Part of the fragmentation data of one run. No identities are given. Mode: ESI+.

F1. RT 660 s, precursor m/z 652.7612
strong (>30%): 337.105 649.448
medium (5-30%): 649.114 338.109 649.780 249.063 621.421 307.104 648.778 174.071

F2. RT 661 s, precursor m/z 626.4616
strong (>30%): 623.034 624.037
medium (5-30%): 541.010
weak (<5%): 478.996 559.023 117.090 622.030 175.133 540.010 542.013

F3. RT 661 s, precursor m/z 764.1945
strong (>30%): 764.194
weak (<5%): 117.960 621.429 117.090 409.770 554.369 421.231 467.310 505.334 467.807

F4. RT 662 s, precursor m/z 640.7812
strong (>30%): 438.288 409.268 467.307 389.254 447.293 380.248 496.331 117.091 313.198 525.356

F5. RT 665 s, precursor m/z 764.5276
strong (>30%): 764.528
weak (<5%): 409.266 438.284 467.315 505.342 380.244 117.089 496.324 447.289 679.458

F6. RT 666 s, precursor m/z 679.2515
strong (>30%): 365.137 337.107
medium (5-30%): 366.139 338.108 117.959
weak (<5%): 115.961 367.137 243.100 677.563 677.452

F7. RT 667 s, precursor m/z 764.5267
strong (>30%): 764.528
weak (<5%): 117.090 447.292 117.959 583.395 525.349 505.331 679.466 115.964 648.446

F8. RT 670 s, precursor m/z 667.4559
strong (>30%): 667.456
weak (<5%): 365.137 563.381 621.428 174.072 389.251 409.268 447.300 467.306 665.538

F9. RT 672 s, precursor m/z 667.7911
strong (>30%): 667.791
weak (<5%): 665.540 665.957 447.296 666.203 389.250 438.290

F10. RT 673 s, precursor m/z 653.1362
strong (>30%): 337.106
medium (5-30%): 338.108 117.090 563.380 447.297 108.085
weak (<5%): 339.108 175.131 389.254 115.076

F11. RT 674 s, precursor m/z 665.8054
strong (>30%): 663.467 409.266 467.310 438.289 380.247 389.254 447.298 496.835 621.419 496.344

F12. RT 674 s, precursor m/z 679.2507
strong (>30%): 365.137 337.106
medium (5-30%): 366.138 338.111
weak (<5%): 648.102 115.964 677.494 409.763 677.131 438.287

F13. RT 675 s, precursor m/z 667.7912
strong (>30%): 667.791
weak (<5%): 389.252 447.295

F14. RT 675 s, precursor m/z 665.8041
strong (>30%): 663.473 467.309 447.296 563.384 409.270 380.250 389.253 117.090 313.201 438.290

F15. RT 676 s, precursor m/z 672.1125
strong (>30%): 668.793 668.460 669.130
medium (5-30%): 668.128 669.462 672.118 667.791
weak (<5%): 563.381 174.072 423.189

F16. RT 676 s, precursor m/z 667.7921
strong (>30%): 667.791
weak (<5%): 389.254

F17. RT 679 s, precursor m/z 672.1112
strong (>30%): 668.461 668.794 669.129
medium (5-30%): 668.124 669.465 672.116 667.788
weak (<5%): 669.798 667.445 174.071

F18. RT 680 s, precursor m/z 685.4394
strong (>30%): 685.440
medium (5-30%): 667.457 667.792
weak (<5%): 668.125 668.458

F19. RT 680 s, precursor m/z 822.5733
strong (>30%): 822.571
medium (5-30%): 764.856 764.532 764.198
weak (<5%): 685.438 667.453 765.198 667.788 668.129 686.449

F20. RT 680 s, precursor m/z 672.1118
strong (>30%): 668.795 668.461 669.128
medium (5-30%): 668.125 669.464 667.790 672.112
weak (<5%): 667.457 505.333

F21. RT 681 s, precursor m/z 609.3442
strong (>30%): 609.343 607.325
medium (5-30%): 262.251
weak (<5%): 337.098

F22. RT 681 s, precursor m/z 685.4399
strong (>30%): 685.440
weak (<5%): 667.456 667.791 668.129 668.462

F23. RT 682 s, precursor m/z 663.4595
strong (>30%): 495.268 551.332 409.269 438.289 607.394 439.204 467.308 496.331
medium (5-30%): 496.272 438.791

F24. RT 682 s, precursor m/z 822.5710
strong (>30%): 822.570
medium (5-30%): 764.533 764.864 685.443 764.196
weak (<5%): 765.192 667.460 686.448 668.122 337.109

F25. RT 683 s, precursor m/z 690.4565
strong (>30%): 667.791 667.458 687.461 668.129 686.800 687.140
medium (5-30%): 668.462 687.811 688.450 668.795

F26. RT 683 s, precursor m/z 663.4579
strong (>30%): 409.267 447.295 438.287 467.310 467.812 389.253 409.768 438.791 380.244 496.334

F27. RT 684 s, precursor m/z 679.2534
strong (>30%): 365.138 677.119 676.789 337.105 677.457
medium (5-30%): 366.139 338.112 438.294 389.245
weak (<5%): 115.962

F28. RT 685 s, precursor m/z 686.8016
strong (>30%): 686.805 667.791
medium (5-30%): 667.457 668.124 668.458
weak (<5%): 668.788 409.265 337.104 668.073 467.308

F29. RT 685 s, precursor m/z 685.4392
strong (>30%): 685.442 667.457 667.793 668.127
medium (5-30%): 668.462
weak (<5%): 337.105 668.793 683.452 681.879

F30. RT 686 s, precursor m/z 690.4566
strong (>30%): 687.139 687.472 667.791 686.802 687.807 667.458
medium (5-30%): 668.128 688.142 668.463 688.477

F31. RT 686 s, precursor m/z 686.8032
strong (>30%): 686.803
medium (5-30%): 667.792 667.457 668.128 668.461
weak (<5%): 668.801 679.469 337.108 129.987 115.963

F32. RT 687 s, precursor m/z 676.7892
strong (>30%): 365.135 676.790 337.107
medium (5-30%): 366.140 673.458 338.109 447.294 380.249 467.312 379.237

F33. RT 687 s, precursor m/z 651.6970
strong (>30%): 337.105
medium (5-30%): 651.697 338.106
weak (<5%): 648.448 649.463 648.779 108.085 447.291 215.138 117.087

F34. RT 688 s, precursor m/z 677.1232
strong (>30%): 365.137 677.123 337.106
medium (5-30%): 366.140 409.271 467.309 380.248 525.350 338.109 525.854

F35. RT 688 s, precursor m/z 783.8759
strong (>30%): 783.876
medium (5-30%): 764.194 765.199 764.865 764.527 782.187 667.789 781.184 686.803
weak (<5%): 667.453

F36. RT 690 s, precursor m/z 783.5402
strong (>30%): 783.537
medium (5-30%): 764.196 764.863 764.530 781.191 687.138
weak (<5%): 779.857 686.803 158.963 337.109

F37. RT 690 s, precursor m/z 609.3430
strong (>30%): 609.342 607.329
weak (<5%): 129.984 106.965 210.113

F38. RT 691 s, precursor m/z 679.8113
strong (>30%): 365.136 677.125 676.787 337.105 677.457
medium (5-30%): 366.140 409.266 438.289 496.328 467.314

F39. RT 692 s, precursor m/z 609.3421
strong (>30%): 609.342
medium (5-30%): 607.326
weak (<5%): 337.104 64.980 190.973

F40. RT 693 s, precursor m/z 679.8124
strong (>30%): 365.138 337.106
medium (5-30%): 676.786 438.290 677.122 409.267 380.247 366.142 467.311 438.790

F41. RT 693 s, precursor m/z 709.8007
strong (>30%): 687.140 686.804 687.472 687.809 365.138
medium (5-30%): 688.140 707.490 707.171 366.139
weak (<5%): 226.950

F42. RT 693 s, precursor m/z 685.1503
strong (>30%): 667.472 679.470 438.292 447.298 380.243 505.336 342.221 467.807 400.261 371.243

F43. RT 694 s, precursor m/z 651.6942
strong (>30%): 337.106
medium (5-30%): 338.110 651.696 649.545 648.450
weak (<5%): 648.776 158.965 649.445 339.112 117.959

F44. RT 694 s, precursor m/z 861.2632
strong (>30%): 861.268
medium (5-30%): 687.141 687.473 686.801 216.926
weak (<5%): 158.966

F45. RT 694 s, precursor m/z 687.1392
strong (>30%): 687.139
weak (<5%): 685.442

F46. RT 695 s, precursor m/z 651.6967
strong (>30%): 337.106
medium (5-30%): 651.698 338.108 649.536
weak (<5%): 648.780 648.442 339.113 649.488 649.453 649.119

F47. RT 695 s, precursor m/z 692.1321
strong (>30%): 688.479 692.133 688.810
medium (5-30%): 688.150 667.798 687.471 668.458 687.802 226.951 689.478

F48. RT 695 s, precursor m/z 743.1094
strong (>30%): 687.136 687.475 686.800 687.808
medium (5-30%): 90.975 688.142 158.963 739.520
weak (<5%): 676.580 337.098

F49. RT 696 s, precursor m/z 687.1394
strong (>30%): 687.139
weak (<5%): 685.442

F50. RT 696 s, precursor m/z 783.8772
strong (>30%): 783.875
medium (5-30%): 686.800
weak (<5%): 687.137 687.467 687.808 764.867 764.185 781.185 764.537 467.319

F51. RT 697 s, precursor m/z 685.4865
strong (>30%): 438.290 117.090 679.460 447.294 496.333 525.353 496.828 681.904 467.306 438.793

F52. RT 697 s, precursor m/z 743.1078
strong (>30%): 687.142 686.803 687.473 687.806
medium (5-30%): 688.149 226.951 686.746
weak (<5%): 687.266

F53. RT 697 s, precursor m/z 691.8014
strong (>30%): 688.143 688.476 687.809
medium (5-30%): 688.807 691.796 687.470 687.137
weak (<5%): 129.987 689.147 688.724

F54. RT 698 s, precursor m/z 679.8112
strong (>30%): 365.136 438.288 467.308 409.266 447.296 337.104 496.331 380.247 525.353 389.253

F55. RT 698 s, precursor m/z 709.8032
strong (>30%): 687.138 686.805 687.473 687.809
medium (5-30%): 365.137 688.142 688.475 707.172
weak (<5%): 706.485 366.142

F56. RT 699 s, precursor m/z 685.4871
strong (>30%): 496.332 505.337 682.571 438.288 447.298 467.301 380.246 563.379 409.261 429.281

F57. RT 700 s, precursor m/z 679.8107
strong (>30%): 365.136 409.267 438.289 467.310 337.104 496.333 447.292 525.349 389.254 380.244

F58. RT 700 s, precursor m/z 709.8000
strong (>30%): 687.138 686.804 687.473
medium (5-30%): 687.807 688.140 365.135 706.488 706.816 706.151
weak (<5%): 707.162

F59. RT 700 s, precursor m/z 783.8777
strong (>30%): 783.876
medium (5-30%): 686.804
weak (<5%): 687.141 764.197 687.472 781.190 226.951 337.107 687.818 782.196

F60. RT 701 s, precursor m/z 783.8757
strong (>30%): 783.876
weak (<5%): 687.139 686.806 687.473 764.201 782.188 781.610 687.812 781.196 764.534

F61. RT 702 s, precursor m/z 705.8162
strong (>30%): 687.138 686.802 687.476 705.814
medium (5-30%): 687.808 365.139
weak (<5%): 366.136 688.140 158.963 226.950

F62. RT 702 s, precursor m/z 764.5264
strong (>30%): 764.527
medium (5-30%): 687.133 687.478 226.952 686.802 687.805 629.454 216.923
weak (<5%): 158.968 337.097

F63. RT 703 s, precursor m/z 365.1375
strong (>30%): 365.137
medium (5-30%): 90.977 158.963 226.951 243.100
weak (<5%): 105.035

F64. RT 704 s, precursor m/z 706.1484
strong (>30%): 687.137 686.804 706.151 687.472
medium (5-30%): 687.808 365.135 688.143 226.950
weak (<5%): 337.104 366.141

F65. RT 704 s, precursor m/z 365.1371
strong (>30%): 365.137
medium (5-30%): 158.964 90.976 243.098
weak (<5%): 226.951 105.034

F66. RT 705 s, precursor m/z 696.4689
strong (>30%): 696.470
medium (5-30%): 226.952 158.963 680.796 681.134 629.443 467.310 466.313 409.267 233.076

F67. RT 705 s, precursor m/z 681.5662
strong (>30%): 365.136 681.567 409.269 467.310 438.287 337.106 496.330 380.247 438.789 389.251

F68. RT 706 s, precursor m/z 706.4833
strong (>30%): 706.484 686.804 687.138 687.472
medium (5-30%): 687.804 365.136
weak (<5%): 688.137 686.733 158.963 366.141

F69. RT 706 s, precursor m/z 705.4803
strong (>30%): 687.138 686.801 705.479 687.476 365.136
medium (5-30%): 687.801 688.142 226.951 158.964
weak (<5%): 366.140

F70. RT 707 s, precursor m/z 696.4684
strong (>30%): 696.472
medium (5-30%): 226.954 90.976 681.473 467.307 437.285 681.137 158.963 337.108 216.921

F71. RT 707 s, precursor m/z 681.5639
strong (>30%): 365.136 681.567 438.288 409.267 337.106 389.253 467.310
medium (5-30%): 496.333 380.244 366.139

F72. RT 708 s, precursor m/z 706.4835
strong (>30%): 706.486 687.137
medium (5-30%): 686.805 687.470 365.137 687.807
weak (<5%): 688.151 366.139 226.951 90.978

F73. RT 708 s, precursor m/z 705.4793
strong (>30%): 705.477 687.137 686.804 687.473 365.135
medium (5-30%): 687.804 688.149 226.953
weak (<5%): 366.142 337.101

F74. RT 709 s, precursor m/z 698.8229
strong (>30%): 696.471 696.132 696.806 697.136
medium (5-30%): 695.230 695.719 695.482 226.953 409.262 380.250

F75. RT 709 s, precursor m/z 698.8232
strong (>30%): 696.467 696.136 696.806 697.135
medium (5-30%): 226.950 695.731 158.965 695.488 438.288 695.975

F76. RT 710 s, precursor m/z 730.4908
strong (>30%): 706.484 706.150 706.819 730.498 707.154
medium (5-30%): 687.477 686.805 687.141 705.806 226.952

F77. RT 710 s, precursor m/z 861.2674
strong (>30%): 861.266
medium (5-30%): 226.951 687.140 783.535 686.801 687.478
weak (<5%): 337.101 420.885 706.159 841.915

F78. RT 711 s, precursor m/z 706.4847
strong (>30%): 706.485
medium (5-30%): 687.137 686.801
weak (<5%): 365.134 687.471 687.807 366.141 688.146 438.287 158.964

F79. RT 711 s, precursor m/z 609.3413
strong (>30%): 609.341
medium (5-30%): 607.328
weak (<5%): 158.965 129.989 90.975 606.440 132.988 337.101

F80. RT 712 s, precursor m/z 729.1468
strong (>30%): 706.483 706.152 706.817 707.159
medium (5-30%): 685.433 707.485 687.135 705.803 686.809 226.951

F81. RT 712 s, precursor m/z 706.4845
strong (>30%): 706.485
weak (<5%): 686.803 687.137 365.136 687.464 226.953 687.803

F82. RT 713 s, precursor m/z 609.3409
strong (>30%): 609.341 607.327
medium (5-30%): 158.964 200.953
weak (<5%): 606.439 226.950 265.963 90.976 337.110 606.318

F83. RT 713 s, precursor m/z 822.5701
strong (>30%): 822.572
medium (5-30%): 687.133 226.951
weak (<5%): 158.965 706.811 784.207 337.105 129.987 496.335 706.502

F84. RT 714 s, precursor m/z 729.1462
strong (>30%): 706.151 706.484 706.820
medium (5-30%): 707.154 707.486
weak (<5%): 226.952 687.474 707.831 685.445 129.987

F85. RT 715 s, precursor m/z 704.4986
strong (>30%): 365.135 686.802 226.950 687.131 409.266 496.328
medium (5-30%): 505.332 554.376 701.490 447.295

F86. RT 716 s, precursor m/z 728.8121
strong (>30%): 706.485 706.150 706.820 707.156
medium (5-30%): 707.485 707.816
weak (<5%): 725.491 725.836 705.466 725.611

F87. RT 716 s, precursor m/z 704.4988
strong (>30%): 365.135 226.950 686.801 687.149
medium (5-30%): 389.253 409.268 467.310 90.978 496.837 447.295

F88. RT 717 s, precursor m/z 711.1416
strong (>30%): 707.489 707.823 711.144 708.155 707.152
medium (5-30%): 687.138 686.805 687.472 708.496 365.137

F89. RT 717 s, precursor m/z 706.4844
strong (>30%): 706.484
weak (<5%): 365.137

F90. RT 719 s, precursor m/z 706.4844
strong (>30%): 706.484
weak (<5%): 365.136

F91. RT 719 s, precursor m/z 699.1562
strong (>30%): 467.309 438.288 409.266 380.247 496.328 389.251 409.771 447.294 525.347 496.833

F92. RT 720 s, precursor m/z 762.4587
strong (>30%): 706.485 706.148 706.820 707.152
medium (5-30%): 226.951 707.491 216.918
weak (<5%): 200.953 129.986 706.896

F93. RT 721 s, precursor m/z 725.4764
strong (>30%): 706.485 706.150 706.819 707.153
medium (5-30%): 707.487
weak (<5%): 226.950 216.922 685.426 707.825 158.962

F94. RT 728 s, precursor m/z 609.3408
strong (>30%): 200.951
medium (5-30%): 609.339 336.926 226.949 216.920 607.325 158.964 64.978
weak (<5%): 268.940 90.976

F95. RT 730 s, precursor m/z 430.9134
strong (>30%): 158.963 90.975 226.951
weak (<5%): 311.294

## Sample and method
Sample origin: Homo sapiens
MS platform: maXis
Study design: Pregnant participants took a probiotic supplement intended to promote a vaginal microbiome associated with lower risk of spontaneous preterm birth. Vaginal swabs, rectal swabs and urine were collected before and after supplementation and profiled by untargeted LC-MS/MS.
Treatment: before probiotic supplement
Method: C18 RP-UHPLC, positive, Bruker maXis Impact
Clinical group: pregnant
Material: rectal swab
Study: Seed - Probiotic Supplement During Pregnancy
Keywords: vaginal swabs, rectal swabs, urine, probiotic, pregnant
